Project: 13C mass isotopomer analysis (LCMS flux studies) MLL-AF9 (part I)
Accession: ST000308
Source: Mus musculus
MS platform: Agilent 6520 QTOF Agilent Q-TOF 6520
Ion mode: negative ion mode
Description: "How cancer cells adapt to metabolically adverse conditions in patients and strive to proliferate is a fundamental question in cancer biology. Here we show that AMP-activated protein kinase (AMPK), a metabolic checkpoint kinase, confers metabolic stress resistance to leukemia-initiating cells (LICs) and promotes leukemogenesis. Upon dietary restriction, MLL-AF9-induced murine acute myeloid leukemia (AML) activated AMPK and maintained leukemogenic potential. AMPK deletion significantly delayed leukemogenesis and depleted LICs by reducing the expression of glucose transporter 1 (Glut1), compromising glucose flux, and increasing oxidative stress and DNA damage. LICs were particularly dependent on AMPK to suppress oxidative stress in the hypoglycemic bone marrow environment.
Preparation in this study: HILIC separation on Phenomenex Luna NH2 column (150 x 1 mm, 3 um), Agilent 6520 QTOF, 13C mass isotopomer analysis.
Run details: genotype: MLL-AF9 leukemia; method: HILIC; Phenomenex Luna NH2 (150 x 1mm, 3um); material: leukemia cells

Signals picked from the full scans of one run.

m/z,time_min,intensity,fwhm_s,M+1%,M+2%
333.059,12.77,1.3e4,9,-,-
217.002,12.83,9.9e3,230,-,-
172.957,12.85,1.2e4,80,-,-
336.897,12.85,6.8e3,52,-,-
208.933,12.88,1.2e4,81,-,-
189.987,12.98,1.3e4,10,-,-
132.029,13.00,3.8e5,9,5,1
287.048,13.00,4.7e4,6,10,-
115.003,13.00,2.3e4,9,5,2
88.040,13.00,9.5e3,9,5,-
114.019,13.00,9.3e3,8,-,-
205.953,13.00,8.1e3,8,-,-
301.064,13.05,2.9e4,6,12,-
146.045,13.13,1.1e6,12,6,1
315.079,13.13,7.0e4,10,12,-
168.026,13.13,2.1e4,13,7,-
353.028,13.13,1.0e4,10,16,-
128.034,13.15,1.6e5,11,-,-
331.046,13.15,2.4e4,11,13,5
337.061,13.15,1.5e4,10,11,-
129.034,13.15,1.1e4,12,15,-
102.055,13.15,1.1e4,11,6,-
204.003,13.17,3.1e4,14,7,37
786.528,13.18,6.3e3,302,-,-
219.969,13.20,9.2e3,13,-,-
441.131,13.35,2.3e4,74,-,-
540.053,13.42,9.3e4,9,20,5
576.029,13.42,1.5e4,9,20,38
720.059,13.42,1.4e4,9,25,33
662.101,13.42,1.1e4,9,28,7
698.077,13.42,6.1e3,11,27,38
523.076,13.48,4.2e4,9,17,36
473.082,13.48,9.9e3,8,19,-
545.057,13.48,6.4e3,10,21,-
443.129,13.52,1.0e4,74,-,-
247.040,13.52,1.0e4,74,16,-
442.133,13.53,7.7e3,74,-,-
519.109,13.55,9.5e3,72,-,-
325.032,13.73,6.6e3,76,-,-
232.923,13.83,1.2e4,39,-,-
996.012,13.85,6.4e3,4,22,-
312.907,13.88,8.0e3,40,-,-
172.957,13.90,1.1e4,47,-,-
208.933,13.90,9.8e3,43,-,-
616.234,14.05,8.0e3,119,31,-
257.924,14.05,6.8e3,44,-,-
330.918,14.07,8.5e3,42,-,-
258.920,14.10,2.7e4,43,-,-
634.245,14.13,6.2e3,80,-,-
445.052,14.22,6.5e4,8,14,3
289.114,14.23,1.0e5,7,13,2
271.104,14.23,1.2e4,8,-,-
311.097,14.23,6.8e3,8,18,-
249.051,14.25,1.9e4,15,12,7
239.032,14.28,9.9e3,6,9,-
242.078,14.30,8.2e3,26,-,-
258.037,14.30,6.7e3,7,-,-
168.042,14.32,7.5e4,15,5,-
220.032,14.32,7.2e3,14,-,-
218.034,14.35,2.1e4,15,-,-
467.276,14.43,7.7e3,10,25,-
409.234,14.43,7.5e3,8,25,-
431.226,14.45,9.0e3,7,-,-
395.254,14.48,9.6e3,9,21,-
824.379,14.50,8.3e4,8,44,12
984.464,14.50,9.9e3,8,59,16
344.030,14.52,7.1e3,17,-,-
254.077,14.53,1.2e4,15,16,-
854.389,14.53,1.2e4,8,41,15
640.138,14.53,8.8e3,8,25,13
796.224,14.53,8.1e3,10,33,18
306.075,14.55,2.1e6,15,13,6
272.087,14.55,8.8e4,16,13,-
328.057,14.55,4.8e4,18,14,8
143.045,14.55,2.2e4,16,9,-
128.034,14.55,1.6e4,17,-,-
651.107,14.55,1.4e4,13,28,19
228.098,14.55,1.3e4,17,-,-
288.065,14.55,1.3e4,16,20,10
379.998,14.55,1.0e4,20,16,46
177.033,14.55,7.5e3,16,-,-
160.006,14.55,7.0e3,15,-,-
366.040,14.55,6.7e3,14,23,-
635.140,14.57,2.3e4,11,28,19
260.087,14.57,9.0e3,16,-,-
140.011,14.65,1.0e4,13,-,-
615.262,14.68,7.0e3,8,-,-
567.296,14.72,1.3e4,8,44,10
353.048,14.73,4.8e4,8,-,-
354.052,14.73,2.5e4,12,21,26
454.110,14.75,2.0e4,10,23,12
274.088,14.75,9.2e3,20,-,-
259.126,14.75,8.0e3,7,-,-
318.076,14.80,4.0e4,18,17,8
245.113,14.80,1.5e4,9,15,-
229.135,14.82,8.0e3,7,-,-
293.113,14.83,7.7e3,7,-,-
231.097,14.85,9.9e3,7,-,-
224.022,14.88,7.4e3,7,-,-
227.091,14.88,6.4e3,7,-,-
217.083,14.88,6.3e3,6,-,-
203.067,14.90,7.4e3,6,-,-
257.076,14.93,1.1e4,6,-,-
243.061,14.97,2.8e4,6,13,-
231.061,14.97,2.3e4,6,-,-
233.077,14.97,8.6e3,8,-,-
218.065,14.98,1.3e5,7,10,2
188.055,14.98,5.2e4,6,-,-
261.071,14.98,1.6e4,7,12,-
187.094,15.00,2.0e4,9,-,-
144.064,15.00,6.3e3,8,-,-
174.039,15.02,1.9e5,6,9,1
130.050,15.02,4.2e4,7,-,-
422.152,15.02,6.8e3,8,35,-
161.044,15.03,3.8e4,6,7,-
452.165,15.03,9.3e3,7,26,-
204.049,15.03,8.8e3,6,-,-
147.028,15.07,2.3e5,7,5,1
129.018,15.07,7.9e4,6,-,-
251.003,15.08,1.1e4,7,13,10
303.052,15.08,7.4e3,5,18,-
112.040,15.08,6.1e3,6,-,-
289.036,15.12,2.4e4,5,-,-
117.018,15.15,4.2e4,10,5,-
116.006,15.20,8.5e3,17,-,-
71.014,15.22,3.3e4,17,5,-
241.143,15.22,8.1e3,9,17,-
133.013,15.25,5.8e5,16,4,1
115.003,15.25,1.8e5,17,-,-
275.021,15.25,1.7e5,12,10,3
308.991,15.25,4.9e4,12,16,8
274.024,15.25,4.0e4,12,-,-
386.967,15.25,1.0e4,11,23,11
613.139,15.27,4.0e4,8,23,7
572.078,15.33,2.0e4,9,21,6
313.043,15.35,7.3e3,8,16,-
236.987,15.38,3.9e4,9,11,-
300.048,15.38,9.3e3,8,12,-
132.029,15.40,2.8e4,7,-,-
129.019,15.40,1.5e4,7,-,-
175.038,15.40,1.3e4,9,9,-
378.096,15.43,2.4e4,8,21,10
253.038,15.43,7.5e3,7,-,-
302.532,15.43,7.5e3,9,27,-
628.055,15.45,2.3e4,7,23,6
563.067,15.45,7.1e3,9,27,-
606.074,15.47,7.0e5,7,20,5
784.149,15.47,9.0e3,8,36,9
122.905,15.48,8.6e3,6,-,-
684.050,15.48,6.2e3,7,-,-
535.035,15.50,1.4e4,7,-,-
565.046,15.52,3.4e5,8,17,5
171.061,15.52,1.5e4,7,-,-
587.028,15.52,1.1e4,8,-,-
127.075,15.52,6.5e3,7,15,-
171.005,15.53,5.3e4,8,4,-
248.972,15.55,2.0e4,137,-,-
174.938,15.55,1.9e4,7,-,-
326.977,15.55,7.8e3,6,-,-
664.116,15.57,8.7e3,9,27,8
356.989,15.57,6.8e3,8,-,-
382.099,15.58,3.4e4,10,19,4
425.080,15.60,1.2e4,10,18,12
229.011,15.62,3.5e4,10,6,3
289.032,15.62,2.4e4,9,10,-
288.950,15.62,1.9e4,7,17,-
321.049,15.62,1.0e4,8,-,-
259.022,15.65,5.8e4,11,7,-
322.043,15.72,7.4e4,8,-,-
373.099,15.73,4.8e4,7,18,3
380.985,15.78,7.8e3,9,-,-
323.028,15.80,3.2e5,8,10,3
647.063,15.80,2.1e4,7,23,7
382.990,15.80,7.2e3,8,20,-
478.982,15.80,6.1e3,8,26,16
401.004,15.82,2.4e4,7,18,11
211.000,15.82,8.9e3,11,5,-
670.091,15.83,4.9e4,7,23,6
346.055,15.85,6.6e5,9,13,2
693.118,15.85,5.9e4,7,26,7
424.032,15.85,2.5e4,9,21,-
404.013,15.87,2.1e4,11,15,58
715.100,15.87,8.8e3,8,25,12
134.046,15.87,7.0e3,9,-,-
236.022,15.93,2.3e4,8,-,-
258.920,16.03,2.5e4,20,-,-
441.131,16.03,1.1e4,19,36,43
247.041,16.03,7.9e3,20,-,-
330.918,16.05,8.0e3,19,-,-
250.038,16.07,1.6e4,9,13,10
588.074,16.07,1.3e4,9,27,5
810.735,16.07,1.1e4,9,124,-
604.069,16.12,1.6e4,8,22,7
305.067,16.18,2.3e4,10,28,-
633.125,16.18,9.9e3,9,28,18
649.096,16.18,7.5e3,9,28,22
272.088,16.18,6.6e3,11,16,-
611.144,16.20,1.6e5,10,26,13
307.078,16.20,7.6e3,14,-,-
558.063,16.27,9.7e3,27,-,-
236.902,16.33,2.9e4,13,7,-
252.923,16.33,1.3e4,16,-,-
194.946,16.33,1.3e4,9,-,-
312.891,16.33,1.2e4,14,16,-
434.814,16.33,7.3e3,10,-,-
174.946,16.37,4.7e4,22,-,-
234.912,16.37,2.8e4,16,-,-
314.883,16.37,2.6e4,13,-,-
296.869,16.37,2.0e4,13,-,-
254.913,16.37,1.9e4,14,-,-
176.936,16.37,1.6e4,15,-,-
374.845,16.37,1.3e4,12,19,25
216.927,16.37,1.2e4,19,-,-
394.845,16.37,7.3e3,12,11,13
356.838,16.37,6.5e3,11,-,-
294.879,16.37,6.4e3,15,16,-
198.917,16.37,6.1e3,17,-,-
334.878,16.38,9.0e3,12,8,26
134.893,16.43,2.2e4,14,-,-
136.892,16.43,7.9e3,13,-,-
232.911,16.48,6.3e3,9,-,-
991.489,16.50,2.0e4,9,15,-
991.688,16.50,1.9e4,9,9,-
991.888,16.50,1.4e4,9,-,-
991.288,16.50,1.4e4,9,35,-
992.087,16.50,9.1e3,9,-,-
826.073,16.50,8.9e3,7,83,-
825.907,16.50,6.5e3,9,120,-
991.090,16.52,6.1e3,8,-,-
232.918,16.53,6.3e3,9,-,-
247.055,16.65,3.7e4,6,10,-
261.071,16.65,2.3e4,8,13,-
229.045,16.65,1.8e4,8,-,-
317.098,16.68,1.2e4,8,-,-
362.049,16.73,1.2e5,9,13,3
363.050,16.73,1.5e4,8,22,3
303.082,16.73,1.4e4,8,-,-
771.283,16.75,9.1e3,9,38,16
289.066,16.77,3.5e4,10,13,3
271.056,16.77,2.2e4,8,-,-
347.038,16.95,5.6e4,10,14,3
293.995,16.95,1.9e4,12,-,-
191.018,16.97,3.7e5,10,7,2
411.076,16.97,6.8e3,9,18,-
294.992,16.98,7.4e4,12,14,7
111.008,16.98,3.1e4,10,10,2
129.018,16.98,1.5e4,10,-,-
173.007,16.98,8.5e3,11,-,-
147.028,16.98,6.7e3,10,-,-
205.034,17.00,8.6e3,9,-,-
204.032,17.05,1.6e4,10,-,-
126.055,17.05,7.4e3,8,-,-
248.023,17.07,1.1e4,9,-,-
422.088,17.12,6.9e3,10,31,-
175.025,17.17,3.5e4,8,8,3
157.013,17.17,1.9e4,10,10,-
579.025,17.28,2.2e4,9,21,5
742.067,17.32,9.6e3,9,26,9
247.039,17.35,7.9e3,10,-,-
441.130,17.53,7.6e3,61,-,-
247.040,17.63,7.8e3,273,15,-
402.009,17.70,2.0e4,9,14,-
168.989,17.73,1.3e4,10,5,-
402.993,17.92,7.5e4,10,11,3
440.949,17.92,1.4e4,10,12,11
426.021,18.00,3.0e5,11,13,3
463.976,18.00,4.4e4,11,15,10
346.055,18.00,1.1e4,11,-,-
499.952,18.02,2.3e4,13,14,44
537.909,18.02,1.6e4,13,16,50
503.996,18.02,7.8e3,11,-,-
448.002,18.02,7.5e3,10,16,-
996.013,18.58,6.2e3,6,21,-
230.529,18.62,1.0e4,12,-,-
462.065,18.63,5.4e4,10,17,4
500.020,18.63,2.2e4,10,19,12
338.988,18.68,7.5e3,11,8,18
442.016,18.78,1.3e4,11,17,3
543.943,18.82,4.1e4,13,15,10
217.003,18.82,1.1e4,8,8,-
617.872,18.82,9.7e3,14,19,52
563.933,18.82,6.8e3,12,-,-
527.965,18.82,6.7e3,13,15,11
565.928,18.82,6.5e3,12,21,15
505.988,18.83,1.0e5,13,13,4
426.021,18.83,1.4e4,13,15,5
581.901,18.83,8.9e3,14,16,19
144.869,18.85,6.4e3,23,-,-
482.960,18.92,2.0e4,14,12,6
520.916,18.93,8.2e3,16,15,14
744.082,19.13,9.8e3,11,29,-
232.922,20.18,6.1e3,10,-,-
257.923,21.75,1.2e4,158,-,-
330.917,21.83,1.2e4,175,-,-
332.914,22.43,6.5e3,435,20,-
260.918,22.53,7.1e3,400,-,-
259.919,22.61,9.8e3,436,-,-
330.917,22.83,1.4e4,271,-,-
257.923,22.88,1.4e4,273,-,-
258.920,22.96,5.1e4,437,-,-
276.930,22.96,7.5e3,379,20,-
312.907,23.73,1.2e4,387,-,-
336.897,25.81,1.1e4,295,-,-
172.956,26.28,3.2e4,302,-,-
154.946,26.30,1.8e4,285,-,-
208.933,26.30,1.0e4,338,-,-
232.923,26.31,1.6e4,277,-,-
664.318,26.35,6.3e3,10,41,55
235.180,26.70,2.1e4,9,-,-
271.153,26.71,1.5e4,8,-,-
514.672,26.78,8.5e3,8,48,-
1030.355,26.78,7.5e3,7,59,29
289.057,26.81,9.8e3,14,23,-
271.100,26.83,4.8e4,11,19,6
211.079,26.83,2.9e4,11,17,5
59.014,26.83,2.7e4,12,3,-
325.033,26.83,2.0e4,17,24,44
93.034,26.83,1.5e4,11,7,-
447.017,26.83,8.5e3,12,36,49
563.115,26.85,8.7e3,9,43,54
399.051,26.91,3.3e4,14,28,48
311.168,26.95,2.1e4,8,21,8
255.232,27.00,2.5e4,9,20,-
325.183,27.01,1.4e4,8,21,9
285.097,27.05,1.5e5,9,22,10
345.116,27.05,3.5e4,10,27,-
321.074,27.05,2.9e4,10,26,46
461.024,27.05,9.1e3,12,28,-
247.040,27.05,6.9e3,56,16,-
459.017,27.06,1.6e4,12,33,-
339.198,27.08,7.1e3,8,25,-
473.069,27.10,1.5e4,13,37,52
519.109,27.20,3.1e5,18,36,49
283.263,27.20,7.3e3,13,24,-
383.066,27.23,2.7e4,12,27,78
533.036,27.30,1.5e4,15,38,59
547.095,27.30,7.3e3,14,38,45
395.092,27.31,2.1e4,12,35,51
359.116,27.33,4.3e4,10,35,16
223.027,27.33,7.5e3,12,19,-
579.075,27.40,7.8e4,15,41,56
543.099,27.40,2.4e4,14,47,36
597.112,27.41,6.8e3,11,38,-
441.131,27.43,2.0e6,18,32,43
405.155,27.43,5.8e5,12,31,11
465.174,27.43,2.6e5,13,33,13
593.127,27.43,5.4e4,15,43,58
599.230,27.43,2.6e4,9,45,21
539.140,27.43,1.2e4,13,47,27
760.512,27.46,6.9e4,36,-,-
811.531,27.55,2.4e4,35,-,-
761.515,27.56,3.2e4,36,28,-
810.527,27.60,4.9e4,35,-,-
455.059,27.60,1.5e4,9,35,60
653.094,27.61,5.1e4,17,50,63
258.920,27.63,9.9e3,101,-,-
433.135,27.66,7.8e3,12,36,23
469.111,27.68,1.5e4,12,39,50
648.467,27.68,8.8e3,118,54,-
671.464,27.70,7.7e3,99,-,-
667.145,27.71,1.9e4,14,51,68
515.150,27.81,1.8e5,16,37,49
479.172,27.81,3.4e4,16,37,21
713.185,27.86,1.3e5,18,52,60
659.197,27.88,2.2e4,17,55,29
465.128,27.88,1.7e4,35,-,-
728.115,27.93,6.1e3,26,-,-
729.112,27.95,7.7e3,25,-,-
786.528,27.96,2.1e5,43,45,12
727.113,28.00,1.1e4,26,-,-
311.167,28.03,6.1e3,198,-,-
737.177,28.06,6.2e3,31,-,-
577.123,28.08,2.8e4,27,43,52
833.119,28.08,6.9e3,25,63,82
773.153,28.11,9.3e4,30,62,70
575.117,28.11,4.1e4,26,44,-
777.150,28.15,1.5e4,30,39,-
787.204,28.21,1.6e4,20,60,66
579.088,28.21,7.2e3,5,-,-
589.169,28.26,4.1e4,19,48,62
746.530,28.28,8.3e3,40,-,-
553.192,28.28,7.2e3,19,55,29
635.209,28.43,5.9e5,22,47,53
599.231,28.43,7.0e4,21,49,24
848.173,28.46,8.9e3,34,-,-
391.288,28.50,1.1e4,67,31,-
774.530,28.50,7.4e3,40,53,-
847.171,28.53,1.3e4,33,-,-
849.171,28.53,1.0e4,33,55,-
812.543,28.56,1.8e4,36,-,-
579.076,28.58,7.3e3,116,47,-
367.243,28.61,5.3e4,53,24,-
813.547,28.61,8.9e3,37,39,13
649.136,28.63,6.3e3,39,-,-
647.464,28.65,2.2e4,123,-,-
913.580,28.65,1.0e4,52,-,-
673.480,28.66,1.7e4,120,40,-
369.240,28.68,1.9e4,56,26,-
675.491,28.68,6.2e3,117,-,-
714.507,28.70,1.7e4,96,47,-
